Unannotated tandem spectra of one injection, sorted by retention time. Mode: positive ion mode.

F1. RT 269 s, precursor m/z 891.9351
S [>40%]: [415.1269]
M [10-40%]: [416.1248 500.1005 433.1312 239.9748 208.9323 273.8412 326.7336 344.0824]
W [<10%]: [234.8841 261.0378 707.1296 328.9138 400.1019 404.2929 419.1293 570.1535 203.1190]

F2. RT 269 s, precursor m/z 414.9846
S [>40%]: [227.0677 270.0865 115.8840 298.0714 143.0724 175.0956 127.0571 327.1510 228.0698 269.0777 400.1020 259.0127 286.1124 287.2446 326.1400 326.8524 174.0898 204.0562]

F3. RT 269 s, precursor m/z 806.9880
S [>40%]: [415.1239]
M [10-40%]: [416.1295 417.1334]
W [<10%]: [433.1436 433.1235 434.1365 349.6648 294.0920 162.1499 294.7955 194.2323 366.0490 395.1451 393.1261 414.9633 357.2229 402.7378 341.9187]

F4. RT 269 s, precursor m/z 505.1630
S [>40%]: [293.0894 261.1214 449.1401 174.0884 407.1393 156.1245 237.0395 405.2781 180.1406 336.1835 415.1134 344.1009 464.1829 241.0304 335.8369 503.2728 406.1440 451.1205]

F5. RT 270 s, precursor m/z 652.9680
S [>40%]: [415.1262 261.1096 416.1274]
M [10-40%]: [316.0656 501.6093 400.1140 164.9241 433.1265 174.0829 261.1624 413.2582 417.1301 572.2513 116.1155 371.9596 327.6949 365.9348 393.8762]

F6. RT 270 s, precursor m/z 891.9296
S [>40%]: [415.1277 416.1232]
M [10-40%]: [500.0953 107.9688 107.0993 488.8802 238.1531 415.1755 498.0763 261.1375 304.0386 539.9085 300.1849 501.6628 255.0911 469.1143 469.1574 372.0325]

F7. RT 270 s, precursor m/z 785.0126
S [>40%]: [174.0914 393.1468]
M [10-40%]: [397.1687 175.0948 394.1516 415.1363 130.0924 141.1152 307.8645 115.0862 511.3648 607.9764 112.0785 160.0583 246.1089 353.7818 159.0627 393.1813]

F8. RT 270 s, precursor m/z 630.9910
S [>40%]: [239.0653]
M [10-40%]: [240.0797 196.0868 130.0856 156.1344 542.0193 415.1302 412.2595 160.0734 157.0110 344.8803 170.2055 199.0465 415.1012 432.0668 458.1352 390.9626 174.0884]

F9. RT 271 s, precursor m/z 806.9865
S [>40%]: [415.1277]
M [10-40%]: [416.1298 419.1562]
W [<10%]: [417.1250 433.1357 434.1365 420.1665 396.8603 361.3503 383.4006 416.2619 125.8509 174.0997 298.3293 433.3918 350.8979 355.0634 418.1319]

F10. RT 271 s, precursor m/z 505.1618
S [>40%]: [405.1423 441.1398 300.9476 290.0242 111.1135 401.1220 174.0938 285.1740 449.0996 173.0894 287.6834 371.2538 407.1355 398.9008 208.9641 185.1299 283.3318 225.9452]

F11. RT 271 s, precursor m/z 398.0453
S [>40%]: [155.0163 130.0870]
M [10-40%]: [240.1039 156.0188 112.0763 184.0408 176.0961 174.0953 157.0163 241.1081 242.1017 351.1739 159.0642]
W [<10%]: [175.0926 140.0227 113.0711 156.0674 105.8671]

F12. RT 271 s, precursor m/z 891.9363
S [>40%]: [415.1288 416.1258]
M [10-40%]: [196.0340 296.7432 500.1035 158.9574 405.1260 107.9688 417.9732 525.0884 339.2120 350.9277 441.1404 151.8422 338.9481 434.1670 723.9747 501.0838]

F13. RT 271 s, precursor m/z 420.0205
S [>40%]: [246.9778 262.0858 239.8979 110.1004 184.0078 259.0801 273.0515 160.0734 404.0931 174.1017 275.1373 416.0549 256.1190 411.9163 311.1139 418.4006 159.0552 219.1286]

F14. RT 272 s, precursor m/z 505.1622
S [>40%]: [174.0860 381.3926 285.0902 143.8879 146.0590 330.7468 478.1501 153.1030 407.1438 97.1269 133.0833 134.1047 405.1463 221.0982 116.0727 185.0542]
M [10-40%]: [274.0854 440.4059]

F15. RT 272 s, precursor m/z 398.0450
S [>40%]: [155.0161 130.0864]
M [10-40%]: [240.1051 112.0745 184.0419 159.0691]
W [<10%]: [156.0167 176.0981 242.0995 105.0741 175.0974 101.0694 186.9243 156.0651 128.0763 189.1021 131.0724 351.1724]

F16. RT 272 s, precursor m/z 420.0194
S [>40%]: [174.0911 303.0472 131.0683 397.4079 168.8995 263.0905 202.0287 174.0571 348.2487 280.0984 418.0630 258.8753 349.0960 206.2343 276.0196 142.8679]
M [10-40%]: [207.0755 222.2509]

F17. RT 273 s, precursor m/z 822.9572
S [>40%]: [431.1015 453.1329]
M [10-40%]: [415.1270 310.9315 435.1928 520.1113 430.1994 437.1500 471.0998 436.7131 342.2799 741.9772 401.0625 464.7281 469.1148 441.1414 609.1260 386.8849]

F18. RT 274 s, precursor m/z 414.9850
S [>40%]: [196.0257 131.0750 239.9935 326.1328 174.0936 227.0686 269.0889 176.0055 159.0670 215.0934 270.0703 263.0323 269.9918 160.0731 241.0978 202.0484 209.9810 203.1248]

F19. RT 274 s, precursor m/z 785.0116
S [>40%]: [174.0915 393.1440]
M [10-40%]: [175.0951]
W [<10%]: [394.1450 159.0683 130.0822 395.1499 147.0806 215.0894 246.0738 397.1768 187.0939 376.1231 216.1016]

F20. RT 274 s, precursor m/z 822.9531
S [>40%]: [431.1015 432.0955 435.1931]
M [10-40%]: [133.0879 435.1048 343.1530 433.1008 470.1109 110.0608 451.0828 388.2326 569.5174 240.8298 255.0944 588.0228 432.3567 173.0816 174.0938]

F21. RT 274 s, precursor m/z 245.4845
S [>40%]: [198.0387 146.0594 159.0653 196.0229 129.0843 184.9919 212.0423 176.0319 177.0341 216.0343 115.0308 174.0922 115.0521 118.0365 216.0109 205.0155 130.0660 166.0175]

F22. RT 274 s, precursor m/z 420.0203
S [>40%]: [174.0895 262.0883 130.0902]
M [10-40%]: [225.0516 173.0031 173.0838 251.0513 131.0728 223.9899 220.0635 125.9045 158.0603 288.9914 258.0069 159.0690 181.9913 279.0267 318.0716]

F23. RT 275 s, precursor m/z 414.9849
S [>40%]: [174.0934 270.0843 130.0826 240.1087 227.0725 214.0397]
M [10-40%]: [131.0726 171.0790 241.0880 269.0870 175.0944 218.0514 326.1353 143.0677 324.0876 186.0924 295.0415 226.0677]

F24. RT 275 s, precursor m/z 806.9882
S [>40%]: [415.1262]
M [10-40%]: [416.1292 419.1600]
W [<10%]: [433.1335 417.1297 453.1316 420.1645]

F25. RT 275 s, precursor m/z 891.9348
S [>40%]: [415.1267]
M [10-40%]: [416.1307 500.1012 441.1392 417.1399 183.1232 437.1168]
W [<10%]: [437.0370 433.1339 351.9760 434.1606 107.9674 497.2282 283.2814 359.2382 495.2597 291.0485 479.0681]

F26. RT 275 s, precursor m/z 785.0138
S [>40%]: [174.0922 393.1403]
M [10-40%]: [397.1738 175.0947 240.1072 112.0790 155.0148 130.0859 376.1205 312.0904 351.1710 563.0473 395.2242 184.0455 475.1165 476.1105 619.1969 253.0005]

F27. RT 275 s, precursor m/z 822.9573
S [>40%]: [431.0961 425.1117 432.1077 471.1493 416.1358 435.1838 272.0197 610.0539]
M [10-40%]: [634.2037 758.3951 558.9038 631.1899 436.1772 434.1294 401.0420 437.1910 475.1209 499.9702]

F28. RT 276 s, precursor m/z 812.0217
S [>40%]: [419.1594]
M [10-40%]: [416.1272 421.1578 415.1257 420.1626]
W [<10%]: [417.1312 418.1334 433.1430 422.1559 614.2691 666.5124 425.1070 262.0982 416.6516 309.7916 377.1054 349.6833 572.0132]

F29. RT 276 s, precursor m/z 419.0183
S [>40%]: [262.0824 240.1093 311.0156 261.9295 319.0733 202.0766 283.1342 139.1363 209.9896 152.0654 314.7191 337.9083 155.1860 325.0237]
M [10-40%]: [174.0938 308.0864 155.0199 156.0178]

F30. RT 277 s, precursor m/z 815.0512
S [>40%]: [419.1562 425.1168]
M [10-40%]: [527.0239 243.0742 299.1171 416.1402 450.8123 415.1335 423.1486 426.1111 488.2690 402.8738 419.2093 391.1714 609.2141 641.2053 97.0268 589.0222]

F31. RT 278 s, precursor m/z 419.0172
S [>40%]: [223.0616 368.9337 206.9294 263.0969 163.0815 136.0756 180.9832 265.1055 262.0842 308.0814]
M [10-40%]: [383.8335 109.1024 353.3855 387.6761]
W [<10%]: [220.1581]

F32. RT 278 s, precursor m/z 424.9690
S [>40%]: [241.0879 214.0410 231.0639 168.9124 295.1957 140.0696 101.1334 242.0849 174.0991 380.0872 283.1030 377.1306 381.0934]
M [10-40%]: [264.9467 378.1153 205.2550 407.1397 259.0995]

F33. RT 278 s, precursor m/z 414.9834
S [>40%]: [227.0713 326.1302 244.0714 214.0439 112.0281 223.1032 269.0829]
M [10-40%]: [127.0393 228.0774 349.0364 392.8660 279.0401 131.0090 297.0657 121.0306 180.8868 388.8879 397.2094]

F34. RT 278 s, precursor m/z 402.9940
S [>40%]: [241.0861]
M [10-40%]: [242.0858 159.0660 213.0921]
W [<10%]: [174.0958 196.0954 240.8566 119.0202 205.8828 232.0016 185.0921 243.0917 269.0807 239.0787 267.1607 214.1895 291.8813 198.8979]

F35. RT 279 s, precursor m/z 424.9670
S [>40%]: [142.9772 159.0652 383.1199 364.1041 231.0635 137.1269 313.0686 374.9365 407.1112 232.0620 309.1089 367.1160 378.8816 225.0813 247.0778 331.2099 334.8492 184.0806]

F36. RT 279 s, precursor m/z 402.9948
S [>40%]: [241.0842]
M [10-40%]: [242.0884 241.1200 269.0798 279.0398 114.9197 349.0882 185.0973 229.1093 154.0756 213.0914 235.2808 174.0838]
W [<10%]: [131.0704 243.0945 238.9277 325.1527 310.9733]

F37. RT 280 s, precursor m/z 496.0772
S [>40%]: [155.0158 112.0755 240.1034 229.1539]
M [10-40%]: [183.1500 184.0437 230.1565 211.1460 113.0765 241.1105 351.1740]
W [<10%]: [450.2387 184.1548 157.0144 379.1528 136.1172 121.1159 156.0196]

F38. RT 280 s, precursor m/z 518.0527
S [>40%]: [419.1589]
M [10-40%]: [420.1641 421.1585]
W [<10%]: [251.1395 229.1537 418.1757 263.0856 289.1130 370.1807 451.9410 152.0408 310.1140 262.1042 242.0945 515.7488 252.1406 461.1605 140.0695]

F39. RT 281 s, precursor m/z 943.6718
S [>40%]: [540.2092 518.2301 720.5190 779.6605 250.1767 163.1475 362.0617 660.6422 534.2169 832.1303 193.0801 548.7962 766.9312 415.2310 430.1328 833.1738 492.7693 856.2034]

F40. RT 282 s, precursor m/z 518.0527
S [>40%]: [419.1609]
M [10-40%]: [420.1629]
W [<10%]: [251.1359 421.1598 418.1823 262.0899 285.1086 229.1558 308.0923 112.0750 462.1865]

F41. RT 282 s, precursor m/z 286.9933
S [>40%]: [227.0712 199.0753]
M [10-40%]: [241.0860 228.0702 200.0771 128.0630 143.0848 198.0650]
W [<10%]: [139.0259 214.0350 212.9911 153.0706 171.0850 194.9809 196.0264 129.0683 142.0775 182.0769]

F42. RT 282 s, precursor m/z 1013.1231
S [>40%]: [518.2275]
M [10-40%]: [519.2319 419.1604]
W [<10%]: [520.2288 420.1632 515.2209 521.2347 540.2114 280.1312 498.2670 534.2029 562.1914 552.1968 397.4865]

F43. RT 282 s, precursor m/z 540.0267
S [>40%]: [273.1186 274.1245]
M [10-40%]: [441.1636 301.1215 266.7180 131.0748 441.1396 448.1028 439.1332 290.1832 303.1264 170.0522 247.1433 117.9866 209.0473 396.8479 173.0631 441.1519]

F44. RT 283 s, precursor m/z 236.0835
S [>40%]: [121.0663 221.1156 120.0863]
M [10-40%]: [150.9335 121.0282 227.0742 97.9917 120.9779]

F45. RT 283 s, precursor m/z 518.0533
S [>40%]: [419.1607]
M [10-40%]: [420.1613 421.1539]
W [<10%]: [251.1342 262.0857 229.1576 279.1296 401.1497 140.0679 240.1060 112.0771 252.1375 332.0837 472.2339]

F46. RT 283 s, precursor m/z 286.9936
S [>40%]: [227.0693]
M [10-40%]: [199.0747 241.0849 228.0724 128.0625 129.0688 200.0805 153.0688]
W [<10%]: [143.0835 171.0802 154.0767 170.0694 213.9938 229.0773 142.0786 115.0560 181.0687 243.0923]

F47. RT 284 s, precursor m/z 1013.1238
S [>40%]: [518.2281]
M [10-40%]: [519.2300 419.1596]
W [<10%]: [520.2280 420.1625 496.2393 521.2211]

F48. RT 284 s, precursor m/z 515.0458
S [>40%]: [419.1596]
M [10-40%]: [420.1597]
W [<10%]: [155.0143 112.0768 262.0834 251.1341 229.1523 240.1061 480.2081 183.1442 241.1104 418.1730 450.2414 267.1039 452.1433 263.0860 351.1735]

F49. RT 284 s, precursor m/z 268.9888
S [>40%]: [227.0711 241.0872 228.0783 229.0667 129.0732 128.0619 186.2170 122.1187 197.0520 152.0602 189.0769 198.0702 241.1227 182.0714 199.0685]
M [10-40%]: [182.8752 183.8589 193.0964]

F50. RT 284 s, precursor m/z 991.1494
S [>40%]: [496.2462 229.1547 450.2408 240.1048 112.0772]
M [10-40%]: [497.2431 478.2360 451.2425 183.1500 230.1597 452.2405 155.0126 498.2416]
W [<10%]: [184.0436 351.1727 130.0846 479.2357 540.2063]

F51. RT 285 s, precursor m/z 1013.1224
S [>40%]: [518.2286]
M [10-40%]: [519.2309 419.1598]
W [<10%]: [520.2277 420.1622 534.1906 251.1348]

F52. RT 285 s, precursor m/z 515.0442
S [>40%]: [419.1606]
M [10-40%]: [420.1621]
W [<10%]: [262.0886 112.0761 229.1546 155.0158 279.1317 418.1771 240.1046 251.1362 480.2149 285.1148 450.2357 462.2140 230.1550 183.1447 401.1452 249.0838]

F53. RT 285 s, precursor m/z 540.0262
S [>40%]: [273.1174]
M [10-40%]: [273.0709 537.4117 173.0648 274.1202 231.0635 417.3423 527.2106 297.0824 301.1088 96.9600]
W [<10%]: [440.1653 211.0347 357.2001 519.7336 175.1297 255.1163 239.0906]

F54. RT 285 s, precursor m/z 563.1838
S [>40%]: [241.0851 338.1019 464.2194]
M [10-40%]: [434.1416 109.0752 269.1036 192.1188 224.0094 254.1254 317.1844 124.0819 506.4929 339.1162 519.2220 213.2697 353.0557 447.2690 316.9859]

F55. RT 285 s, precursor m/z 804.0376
S [>40%]: [518.2267 419.1619 519.2330]
M [10-40%]: [540.2098 421.1586 420.1621 289.0959]
W [<10%]: [450.2371 233.1211 563.2054 562.1912 351.1754 521.2264 250.1089 273.1185 520.2380 784.8813 428.7426]

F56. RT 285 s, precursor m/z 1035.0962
S [>40%]: [540.2093]
M [10-40%]: [541.2142 518.2269 562.1973]
W [<10%]: [273.1204 535.2033 542.2114 419.1599 536.1968 556.1983 534.1881 519.2307 543.1991 543.2413 554.1962 553.2131 542.6575 574.1840]

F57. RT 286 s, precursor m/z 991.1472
S [>40%]: [229.1546 450.2405 240.1048 112.0763 496.2491]
M [10-40%]: [478.2382 451.2490 183.1470 497.2429 184.0439 351.1693 230.1579 479.2392]
W [<10%]: [498.2474 211.1464 193.1327 379.1727 113.0786]

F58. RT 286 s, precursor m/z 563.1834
S [>40%]: [241.0861]
M [10-40%]: [255.0688 269.0821 242.0872 501.2439 561.1771 148.0379 539.2104 241.1223 96.9092 334.0993 112.0806 267.0954 495.0117 518.2151 561.3533 230.0502 338.3473]

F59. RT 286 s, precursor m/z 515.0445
S [>40%]: [419.1608]
W [<10%]: [112.0761 420.1625 229.1537 262.0829 240.1050 155.0157 251.1350 480.2135 285.1145]

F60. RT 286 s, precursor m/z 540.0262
S [>40%]: [273.1183]
M [10-40%]: [534.1942 274.1217 519.2109 301.1113 231.0667 261.1504 494.2197 273.0119 359.0987 418.2660 440.1507 190.1790 134.9934 157.0110 303.1158 120.0810 213.0519]

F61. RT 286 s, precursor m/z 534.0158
S [>40%]: [383.0615 170.0445 438.0945 157.1410 257.1222 152.0457 314.0779 313.1038 239.0385 296.0652 350.1525 409.6531 486.1812 147.0081 180.0310 332.0881 279.0498 196.0311]

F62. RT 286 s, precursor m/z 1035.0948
S [>40%]: [540.2091 518.2385]
M [10-40%]: [541.2125 534.1873 542.2044 543.2141 538.1729 520.2422 536.1858 551.0784 419.1620 542.2109 552.2145 270.0995 273.0711 420.1364 551.5598]
W [<10%]: [540.2867]

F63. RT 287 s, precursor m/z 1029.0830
S [>40%]: [534.1969 518.2350 553.1907 540.1995 552.2039 535.1926 553.2184]
M [10-40%]: [562.0372 301.1201 940.7195 389.0131 508.2192 542.1917 515.7171 726.5792 926.2594 678.1392 298.0817]

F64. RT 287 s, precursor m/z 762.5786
S [>40%]: [552.2110 534.1997 229.1561 250.1773 518.2168 450.2482 537.3929]
M [10-40%]: [257.9216 496.2796 419.1523 562.2023 240.1057 317.0712 528.2351 112.0873 496.2628 533.6971 538.4147]

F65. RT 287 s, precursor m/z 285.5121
S [>40%]: [241.0852 231.0004 242.0945]
M [10-40%]: [170.0964 212.9909 129.0684 213.0888 236.0813 163.0178 155.9803 280.0614 110.9771 154.0623 185.0959 244.2702 140.9497 223.0376 276.0391]

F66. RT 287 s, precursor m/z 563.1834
S [>40%]: [241.0860]
M [10-40%]: [269.0816 338.0981]
W [<10%]: [255.0626 416.0789 213.0930 457.1734 439.1698 138.9460 535.1955 166.0891 242.0811 185.0973 192.8893 427.1672 158.0802 253.9194 123.0267]

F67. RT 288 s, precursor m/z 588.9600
S [>40%]: [378.0928 525.1654 526.1678 334.1042]
M [10-40%]: [241.0856 360.0933 360.0748 242.0953 527.1628 291.0620 309.0739 332.0867 379.0992 308.0565 255.0592 215.0465 252.7568 270.0798]

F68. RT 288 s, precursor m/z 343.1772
S [>40%]: [240.2310 251.0710]
M [10-40%]: [242.2382 241.2296 223.0613 105.0331 121.0239 152.0604 129.0796 197.0522 151.0338 198.0621 107.0489 175.0350 239.0784 133.0235 224.0850 174.0884]

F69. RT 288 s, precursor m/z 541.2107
S [>40%]: [273.1164 301.1062 288.9944 170.9800 254.1065 175.1338 434.3367 229.1363 419.0844 251.9063 539.3858 519.1985 304.0316 328.1417 259.0543 260.0707 538.2400 538.3925]

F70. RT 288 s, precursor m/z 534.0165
S [>40%]: [297.1202 124.0775 279.0929 108.0984 175.9605 211.0926 408.1357 415.9043 213.0925 237.2447 121.0633 140.0391 508.2206 130.0220 397.0423 304.2398 357.1476 480.2057]

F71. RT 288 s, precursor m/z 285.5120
S [>40%]: [241.0878 213.0935]
M [10-40%]: [242.0913 142.0759 229.7936 103.0780 170.0678 259.0799 128.0641 182.0743 215.1545 129.0696 155.9280 154.9652 194.9819 193.0994 185.0962 196.0253]

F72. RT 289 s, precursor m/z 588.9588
S [>40%]: [378.0978 241.0836 525.1548]
M [10-40%]: [526.1586 242.0822 527.1700 379.1036 334.1057 323.9875 348.0070 248.0643 380.0875 264.0726 269.0833 335.1443 377.1139 440.0882 121.0655]

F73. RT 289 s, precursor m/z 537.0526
S [>40%]: [211.0816 273.1186 303.1267 121.0630 267.1119 228.1193 212.0944 259.0569 358.1603 535.3349 360.1367 200.0587 214.0868 117.0869 235.9163 327.9653 357.1629 480.3936]

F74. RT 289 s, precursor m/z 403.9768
S [>40%]: [241.0881]
M [10-40%]: [242.0890 213.0912]
W [<10%]: [158.1028 198.0706 101.8873 141.0750 149.0179 129.0730 276.0855 197.8830 234.0796 185.1190 186.0979 224.1209 139.0541 170.0702 241.0398]

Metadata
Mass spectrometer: maXis
Preparation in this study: Compounds diluted from 10 mM DMSO stock to 10 µM in methanol; Kinetex C18 column, 7 min water-acetonitrile gradient with 0.1% formic acid; maXis qTOF, positive ESI, data-dependent MS/MS.
Material: natural product library compound MLS002152902
Method: Bruker maXis qTOF, positive ESI, C18 reversed phase LC-MS/MS
Run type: standard
Study: NIH Natural Products Library
Accession: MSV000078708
